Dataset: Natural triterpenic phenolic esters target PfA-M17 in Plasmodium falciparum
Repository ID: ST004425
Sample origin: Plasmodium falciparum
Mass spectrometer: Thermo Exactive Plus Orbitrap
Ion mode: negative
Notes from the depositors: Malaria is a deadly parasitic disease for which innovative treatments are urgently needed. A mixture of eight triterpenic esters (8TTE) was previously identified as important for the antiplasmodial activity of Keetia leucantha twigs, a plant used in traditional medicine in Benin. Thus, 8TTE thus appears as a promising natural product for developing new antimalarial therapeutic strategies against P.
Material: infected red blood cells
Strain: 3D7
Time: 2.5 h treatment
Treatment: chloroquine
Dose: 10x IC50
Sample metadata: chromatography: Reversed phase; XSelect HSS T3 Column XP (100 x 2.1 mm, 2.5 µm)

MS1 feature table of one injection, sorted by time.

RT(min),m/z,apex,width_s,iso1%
18.75,472.148,4.8e5,4,-
18.75,599.388,4.4e5,6,-
18.75,332.162,4.0e5,13,-
18.76,301.211,3.1e6,6,16
18.76,538.383,1.1e6,7,32
18.76,402.209,1.0e6,5,19
18.76,346.239,7.6e5,6,-
18.76,382.306,5.4e5,8,-
18.76,401.213,4.6e5,5,-
18.77,596.425,1.6e6,6,38
18.77,271.201,9.6e5,19,-
18.77,325.212,9.3e5,55,-
18.77,607.394,8.2e5,5,26
18.77,390.284,7.4e5,5,-
18.77,568.393,5.2e5,6,-
18.77,571.394,4.6e5,6,-
18.77,259.173,4.2e5,6,-
18.77,452.300,4.0e5,8,-
18.77,567.362,3.8e5,8,-
18.78,328.284,4.0e6,6,21
18.78,282.170,3.4e6,21,-
18.78,597.409,1.1e6,10,29
18.78,610.404,8.2e5,6,34
18.79,383.253,3.3e6,6,22
18.79,580.430,6.6e5,5,35
18.79,290.196,6.5e5,7,-
18.80,370.222,1.3e6,6,22
18.80,319.214,6.7e5,6,-
18.80,318.227,5.4e5,6,-
18.80,321.217,5.2e5,6,-
18.80,427.352,4.0e5,6,-
18.81,283.238,1.2e6,6,17
18.82,329.207,1.8e6,6,20
18.83,255.170,8.4e5,7,-
18.83,380.206,7.6e5,6,25
18.83,467.107,6.9e5,6,55
18.83,280.154,5.7e5,11,-
18.83,935.221,4.0e5,6,60
18.83,298.165,3.5e6,11,16
18.83,484.373,7.9e5,8,29
18.84,360.291,1.0e6,5,19
18.84,336.193,4.6e5,9,-
18.85,297.169,1.6e6,5,18
18.85,293.186,1.3e6,6,18
18.85,317.207,9.3e5,7,-
18.85,350.196,4.7e5,7,-
18.85,583.430,4.2e5,6,-
18.86,281.186,1.1e6,7,18
18.87,299.148,6.5e5,6,-
18.88,397.305,3.0e6,8,26
18.88,369.310,2.0e6,6,21
18.88,458.310,1.1e6,4,23
18.88,482.358,8.5e5,12,29
18.88,254.211,8.2e5,4,-
18.88,599.425,8.0e5,4,37
18.88,601.477,4.7e5,4,-
18.89,267.206,1.7e6,6,17
18.89,404.263,5.7e5,4,-
18.89,366.299,3.8e5,4,-
18.89,617.435,3.8e5,4,-
18.90,352.188,2.0e6,4,17
18.90,291.183,1.3e6,14,14
18.90,543.399,1.2e6,4,28
18.90,342.191,6.9e5,20,-
18.90,283.173,6.2e5,21,-
18.90,551.404,6.1e5,6,-
18.90,500.368,4.5e5,4,-
18.90,585.482,4.0e5,8,-
18.91,498.389,1.9e6,6,30
18.91,469.326,1.4e6,6,32
18.91,541.383,1.3e6,6,27
18.91,489.352,1.0e6,6,24
18.91,278.151,7.9e5,6,-
18.91,527.404,7.9e5,6,28
18.91,410.289,7.2e5,7,-
18.91,497.357,6.2e5,13,-
18.91,348.199,6.0e5,7,-
18.91,304.212,5.8e5,7,-
18.91,569.414,5.1e5,6,-
18.91,334.177,5.1e5,5,-
18.91,299.185,4.5e5,7,-
18.92,304.167,2.0e6,5,18
18.92,627.419,2.0e6,4,33
18.92,495.342,1.5e6,7,31
18.92,565.383,1.2e6,7,36
18.92,525.388,1.1e6,8,28
18.92,557.378,9.2e5,8,33
18.92,611.425,6.5e5,6,-
18.93,308.258,2.2e6,5,21
18.93,539.368,1.5e6,7,36
18.93,346.177,1.0e6,5,18
18.93,250.216,7.8e5,5,-
18.93,609.409,7.1e5,6,-
18.93,551.368,6.2e5,6,-
18.93,569.378,4.3e5,17,-
18.93,563.404,3.9e5,7,-
18.94,372.218,3.1e6,5,18
18.94,338.269,3.1e6,5,21
18.94,542.415,1.6e6,8,32
18.94,371.221,7.5e5,4,-
